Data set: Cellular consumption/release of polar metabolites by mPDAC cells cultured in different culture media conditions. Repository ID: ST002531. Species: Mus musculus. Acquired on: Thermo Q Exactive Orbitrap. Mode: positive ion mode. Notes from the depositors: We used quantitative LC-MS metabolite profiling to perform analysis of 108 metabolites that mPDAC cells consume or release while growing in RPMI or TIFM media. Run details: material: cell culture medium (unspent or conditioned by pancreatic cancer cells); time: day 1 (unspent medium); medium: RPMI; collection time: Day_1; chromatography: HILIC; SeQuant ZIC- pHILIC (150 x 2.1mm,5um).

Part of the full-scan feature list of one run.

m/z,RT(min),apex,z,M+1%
104.071,0.51,4.0e6,-,-
104.071,1.01,4.3e6,-,-
104.071,1.36,4.3e6,-,-
104.071,1.58,4.9e6,-,-
124.087,1.74,6.9e5,-,-
72.702,1.76,7.7e5,-,-
934.642,1.80,2.4e6,1,63
647.665,1.80,1.6e6,-,-
480.317,1.80,1.2e6,-,-
680.481,1.82,1.3e7,1,45
671.657,1.82,2.8e6,-,-
675.687,1.82,2.4e6,-,-
637.306,1.82,2.4e6,-,-
419.317,1.82,2.3e6,-,-
660.578,1.82,1.7e6,-,-
669.641,1.82,1.3e6,-,-
621.311,1.82,1.3e6,-,-
670.653,1.82,9.9e5,-,-
950.635,1.82,9.8e5,-,-
654.333,1.84,3.3e7,1,38
638.338,1.84,9.6e6,1,36
391.285,1.84,3.7e6,1,29
673.672,1.84,3.0e6,-,-
820.680,1.84,2.4e6,-,-
663.454,1.84,1.9e6,1,55
72.703,1.84,1.6e6,-,-
645.650,1.84,1.4e6,-,-
359.316,1.84,1.3e6,-,-
799.646,1.84,1.0e6,-,-
814.725,1.84,1.0e6,-,-
159.576,1.84,9.3e5,-,-
531.276,1.84,9.0e5,1,44
458.421,1.84,8.4e5,-,-
906.261,1.84,8.3e5,-,-
786.601,1.84,8.2e5,1,58
674.684,1.84,7.9e5,-,-
82.514,1.84,7.2e5,-,-
758.222,1.84,6.8e5,1,70
742.638,1.86,1.8e7,1,45
532.441,1.86,7.1e6,-,-
811.699,1.86,6.7e6,1,31
785.692,1.86,6.4e6,1,8
548.303,1.86,4.8e6,1,38
741.641,1.86,4.3e6,-,-
795.676,1.86,3.7e6,-,-
809.683,1.86,3.4e6,1,62
766.531,1.86,3.0e6,-,-
91.633,1.86,3.0e6,-,-
810.558,1.86,2.2e6,-,-
91.857,1.86,2.1e6,-,-
672.669,1.86,9.3e5,-,-
91.521,1.86,8.9e5,-,-
828.669,1.86,8.7e5,-,-
832.241,1.86,8.4e5,1,84
808.585,1.86,8.3e5,-,-
76.396,1.86,7.5e5,-,-
628.552,1.86,7.3e5,-,-
789.619,1.86,6.8e5,-,-
824.702,1.88,6.5e7,1,24
822.687,1.88,3.5e7,1,57
800.711,1.88,1.9e7,1,6
796.680,1.88,1.4e7,1,53
821.683,1.88,9.7e6,-,-
779.645,1.88,9.5e6,1,17
755.654,1.88,5.2e6,1,14
783.676,1.88,4.5e6,1,46
463.333,1.88,4.1e6,1,38
800.651,1.88,2.7e6,-,-
770.672,1.88,2.5e6,-,-
586.542,1.88,2.0e6,1,38
807.669,1.88,1.7e6,1,52
438.380,1.88,1.6e6,1,22
854.584,1.88,1.5e6,1,43
91.409,1.88,1.3e6,-,-
492.325,1.88,1.3e6,-,-
768.658,1.88,1.2e6,1,67
370.296,1.88,1.1e6,-,-
159.574,1.88,1.1e6,-,-
747.593,1.88,1.0e6,1,43
760.647,1.88,1.0e6,1,47
782.569,1.88,9.6e5,1,54
424.131,1.88,9.5e5,-,-
420.320,1.88,9.3e5,-,-
487.406,1.88,8.7e5,-,-
661.582,1.88,8.2e5,-,-
834.602,1.88,7.9e5,1,57
898.611,1.88,7.4e5,-,-
91.745,1.88,7.0e5,-,-
854.740,1.88,7.0e5,-,-
951.639,1.88,6.8e5,-,-
826.718,1.90,4.8e7,1,19
828.734,1.90,2.6e7,1,11
798.695,1.90,2.5e7,1,23
590.427,1.90,7.2e6,1,39
502.375,1.90,5.4e6,1,35
781.660,1.90,5.3e6,1,27
678.479,1.90,5.2e6,1,40
722.505,1.90,4.5e6,1,50
458.349,1.90,4.3e6,-,-
421.286,1.90,3.8e6,1,36
778.642,1.90,3.3e6,-,-
810.601,1.90,2.9e6,1,52
815.730,1.90,2.6e6,-,-
394.353,1.90,2.3e6,-,-
414.322,1.90,2.0e6,1,30
757.669,1.90,1.9e6,-,-
450.380,1.90,1.4e6,1,36
799.744,1.90,1.4e6,-,-
777.633,1.90,1.3e6,-,-
856.755,1.90,1.3e6,-,-
638.309,1.90,1.2e6,-,-
753.638,1.90,1.2e6,-,-
91.631,1.90,1.1e6,-,-
88.743,1.90,1.1e6,-,-
688.609,1.90,1.0e6,-,-
504.432,1.90,9.8e5,-,-
482.406,1.90,9.2e5,-,-
731.620,1.90,8.5e5,-,-
897.720,1.90,8.5e5,-,-
88.967,1.90,8.1e5,-,-
838.631,1.90,7.0e5,-,-
727.631,1.90,7.0e5,-,-
832.764,1.90,6.9e5,-,-
813.715,1.92,6.3e6,-,-
634.453,1.92,6.3e6,1,41
546.402,1.92,6.2e6,1,35
760.585,1.92,3.0e6,-,-
794.665,1.92,2.3e6,-,-
533.444,1.92,2.3e6,-,-
895.705,1.92,1.7e6,-,-
767.535,1.92,1.5e6,-,-
677.703,1.92,1.4e6,-,-
733.620,1.92,1.4e6,-,-
92.081,1.92,1.1e6,-,-
700.590,1.92,8.7e5,-,-
91.855,1.92,8.1e5,-,-
76.174,1.92,7.9e5,-,-
793.662,1.92,7.0e5,-,-
713.609,1.94,1.5e7,-,-
348.312,1.94,5.7e6,1,23
376.343,1.94,3.4e6,-,-
422.348,1.94,2.9e6,1,23
331.285,1.94,2.5e6,-,-
380.338,1.94,1.5e6,-,-
679.570,1.94,1.4e6,-,-
772.688,1.94,1.1e6,-,-
811.562,1.94,9.5e5,-,-
365.223,1.94,7.2e5,-,-
350.327,1.96,2.5e6,1,28
614.572,1.96,1.4e6,1,34
379.239,1.96,1.2e6,1,35
679.574,1.96,1.1e6,-,-
159.571,1.96,1.1e6,-,-
812.615,1.96,8.5e5,-,-
364.343,1.96,7.6e5,-,-
119.086,1.96,6.9e5,-,-
714.606,1.98,7.0e7,1,42
393.287,1.98,3.4e7,1,22
390.322,1.98,1.1e7,1,20
76.285,1.98,3.5e6,-,-
79.400,1.98,2.9e6,-,-
793.758,1.98,1.5e6,-,-
761.588,1.98,1.2e6,-,-
79.511,1.98,1.2e6,-,-
768.538,1.98,1.0e6,1,38
76.284,1.98,9.8e5,-,-
392.338,1.98,9.8e5,-,-
79.398,1.98,9.0e5,-,-
79.289,1.98,7.8e5,-,-
792.755,1.98,7.4e5,-,-
836.615,1.98,7.2e5,-,-
376.260,2.00,5.0e6,1,22
704.585,2.00,4.1e6,1,46
732.617,2.00,3.6e6,-,-
373.296,2.00,2.0e6,-,-
703.574,2.00,1.8e6,-,-
374.308,2.00,1.4e6,-,-
459.352,2.00,1.1e6,-,-
306.301,2.00,1.1e6,-,-
798.533,2.00,9.4e5,1,63
402.339,2.00,8.6e5,-,-
332.288,2.00,7.7e5,-,-
336.312,2.02,1.8e6,1,22
355.285,2.02,1.5e6,-,-
788.617,2.02,1.4e6,-,-
692.533,2.02,1.4e6,-,-
754.651,2.02,1.3e6,-,-
381.298,2.02,1.2e6,-,-
292.285,2.02,1.1e6,-,-
395.278,2.02,8.8e5,-,-
377.346,2.02,8.4e5,-,-
387.194,2.02,8.0e5,-,-
652.542,2.02,7.8e5,-,-
395.357,2.02,7.3e5,-,-
686.574,2.04,8.5e7,1,42
432.239,2.04,4.0e7,1,29
415.212,2.04,3.1e7,1,30
719.561,2.04,2.9e6,1,45
659.547,2.04,1.7e6,1,21
717.615,2.04,1.5e6,1,17
362.291,2.04,1.5e6,-,-
404.221,2.04,1.3e6,1,32
718.565,2.04,8.6e5,-,-
135.081,2.04,8.1e5,-,-
685.578,2.05,2.0e7,-,-
404.208,2.05,5.3e6,1,24
76.285,2.05,3.4e6,-,-
437.194,2.05,1.6e6,-,-
387.181,2.05,1.5e6,1,34
76.397,2.05,1.4e6,-,-
313.274,2.05,1.1e6,-,-
769.505,2.05,8.7e5,-,-
770.502,2.07,2.6e6,1,49
657.547,2.07,1.1e6,-,-
76.174,2.07,8.9e5,-,-
690.533,2.07,8.7e5,-,-
299.163,2.07,7.2e5,-,-
691.530,2.09,2.6e6,-,-
524.373,2.09,2.2e6,1,32
375.311,2.09,1.1e6,-,-
279.160,2.09,1.0e6,-,-
651.539,2.11,1.5e6,-,-
332.223,2.11,1.2e6,-,-
413.307,2.11,6.9e5,-,-
658.544,2.13,4.3e6,-,-
522.357,2.13,2.7e6,1,31
544.341,2.13,1.8e6,-,-
281.139,2.13,1.2e6,-,-
299.201,2.13,9.7e5,-,-
315.196,2.15,3.2e6,1,28
546.428,2.15,9.1e5,-,-
494.325,2.15,7.5e5,-,-
316.212,2.15,6.7e5,-,-
496.341,2.17,4.3e6,1,28
520.341,2.17,7.7e5,-,-
316.228,2.19,8.4e5,1,30
545.345,2.19,8.0e5,-,-
544.413,2.19,7.7e5,-,-
352.249,2.19,7.5e5,-,-
298.085,2.19,7.2e5,-,-
274.085,2.21,3.3e6,1,12
317.212,2.21,2.5e6,1,32
76.284,2.23,8.1e5,-,-
257.058,2.23,7.1e5,-,-
301.217,2.23,6.9e5,-,-
452.285,2.29,2.0e6,-,-
432.280,2.31,7.0e5,1,31
348.218,2.33,9.1e5,1,22
284.207,2.33,7.1e5,1,18
331.191,2.35,1.9e6,1,20
388.255,2.37,1.2e6,1,18
244.191,2.39,3.3e6,1,12
226.181,2.39,1.7e6,-,-
343.296,2.39,7.2e5,1,28
344.229,2.41,2.3e6,1,16
410.327,2.41,1.7e6,1,32
270.192,2.43,2.4e6,1,10
253.165,2.43,1.4e6,1,13
300.202,2.47,4.0e6,1,14
283.176,2.47,9.2e5,-,-
192.160,2.49,1.6e8,1,9
174.149,2.49,5.3e6,1,10
209.139,2.49,5.0e6,1,9
226.165,2.49,2.6e6,1,11
236.167,2.49,1.0e6,-,-
256.176,2.50,7.6e6,1,10
239.149,2.50,5.2e6,1,12
299.150,2.50,2.4e6,1,17
256.166,2.50,1.5e6,1,12
88.076,2.50,1.4e6,-,-
316.176,2.50,1.4e6,1,17
200.146,2.50,1.2e6,1,14
321.132,2.50,1.1e6,1,15
239.140,2.52,5.0e6,1,13
261.122,2.52,8.0e5,-,-
195.123,2.54,9.4e6,1,9
212.150,2.54,5.1e6,1,8
182.139,2.56,8.3e5,1,9
165.113,2.56,7.7e5,-,-
353.267,2.58,1.3e6,1,22
105.043,2.58,1.1e6,-,-
124.087,2.58,9.1e5,-,-
212.096,2.60,1.3e7,1,6
190.108,2.62,2.6e6,-,-
194.085,2.62,8.4e5,1,11
171.113,2.64,5.4e6,1,9
336.361,2.64,1.3e6,-,-
118.087,2.72,2.4e6,-,-
198.053,2.74,4.8e7,1,5
104.071,2.74,7.6e6,1,4
222.053,2.76,3.4e7,1,7
181.026,2.76,2.8e7,1,5
151.097,2.82,2.5e6,1,6
168.123,2.84,2.3e6,1,6
309.134,2.88,7.5e6,-,-
208.155,2.96,7.3e5,1,10
104.071,3.05,5.6e6,-,-
129.076,3.21,7.9e6,-,-
118.087,3.23,1.8e6,-,-
202.181,3.49,7.0e6,1,11
239.140,3.51,6.3e6,1,12
124.087,3.51,4.0e6,1,4
190.128,3.51,1.6e6,-,-
256.166,3.51,1.3e6,1,17
204.123,3.51,1.1e6,-,-
188.121,3.51,9.6e5,1,24
284.332,3.51,8.2e5,1,28
129.076,3.53,2.6e8,-,-
123.056,3.53,1.6e8,1,4
309.134,3.53,3.0e7,-,-
163.118,3.53,1.1e7,1,3
128.072,3.53,1.0e7,-,-
131.091,3.53,5.3e6,-,-
208.155,3.53,3.6e6,1,11
149.102,3.53,2.1e6,-,-
308.131,3.53,2.1e6,-,-
130.073,3.53,1.8e6,-,-
164.082,3.53,1.4e6,-,-
311.130,3.53,1.3e6,-,-
113.071,3.53,1.1e6,-,-
141.079,3.53,1.1e6,-,-
124.053,3.53,1.0e6,-,-
125.071,3.53,7.8e5,-,-
171.150,3.55,4.0e6,1,11
170.102,3.55,2.3e6,-,-
118.087,3.57,3.3e6,-,-
167.093,3.57,2.2e6,1,6
190.050,3.59,9.6e5,1,13
161.092,3.59,9.1e5,-,-
196.070,3.61,2.5e6,-,-
233.915,3.65,8.1e5,1,8
144.983,3.67,1.1e7,1,4
175.109,3.67,1.3e6,-,-
104.071,3.69,5.1e6,-,-
355.064,3.73,2.4e6,1,21
166.072,3.77,1.2e6,-,-
134.060,4.07,2.2e6,1,9
170.082,4.09,1.2e8,1,8
152.071,4.09,1.3e7,1,8
150.113,4.09,5.1e6,1,7
196.078,4.09,1.3e6,1,9
274.056,4.09,1.3e6,1,9
170.088,4.13,8.4e5,-,-
139.051,4.15,6.6e6,1,6
121.040,4.15,1.0e6,1,10
104.071,4.17,5.9e6,-,-
74.097,4.35,8.6e5,-,-
226.129,4.37,8.2e5,1,12
209.102,4.37,7.6e5,1,9
232.119,4.43,2.0e6,1,10
283.123,4.54,2.0e7,1,0
282.120,4.54,1.5e6,-,-
146.064,4.54,1.1e6,-,-
134.118,4.76,1.3e6,1,6
294.155,4.78,1.1e6,-,-
74.097,4.78,8.1e5,-,-
141.079,4.80,1.6e7,-,-
325.129,4.80,2.2e6,-,-
120.104,4.82,1.2e6,-,-
141.079,4.88,1.8e7,-,-
136.062,4.88,7.1e5,1,7
104.071,4.98,6.2e6,-,-
181.109,5.02,1.4e6,-,-
83.061,5.06,1.4e6,-,-
88.076,5.10,2.1e6,1,5
81.045,5.12,1.2e6,-,-
117.090,5.12,6.7e5,-,-
114.067,5.14,1.7e7,1,4
149.102,5.14,1.5e6,-,-
118.082,5.14,7.6e5,1,10
117.085,5.16,8.3e7,1,3
220.118,5.16,8.6e6,1,10
233.163,5.16,3.0e6,1,8
230.145,5.16,1.3e6,1,10
229.149,5.18,4.0e6,-,-
328.140,5.24,7.3e6,1,16
310.129,5.24,1.5e6,1,19
120.081,5.32,8.1e6,-,-
245.096,5.34,3.4e6,1,11
410.175,5.38,9.3e5,1,19
166.081,5.40,1.0e6,-,-
207.113,5.42,3.1e6,-,-
166.087,5.44,1.7e8,1,10
120.081,5.44,1.5e7,1,8
175.117,5.46,1.7e6,-,-
182.103,5.56,2.7e6,-,-
165.076,5.58,9.0e5,-,-
130.159,5.60,9.2e5,-,-
137.046,5.72,1.6e6,-,-
276.145,5.74,8.9e6,1,14
150.086,5.74,1.8e6,-,-
294.155,5.76,4.4e7,1,13
104.071,5.76,6.9e6,-,-
345.088,5.84,7.7e6,1,21
164.045,5.88,2.8e6,-,-
245.126,5.88,1.1e6,1,4
159.028,5.88,7.5e5,-,-
205.072,5.88,6.9e5,-,-
142.063,5.92,4.2e7,-,-
137.046,5.92,1.0e7,1,5
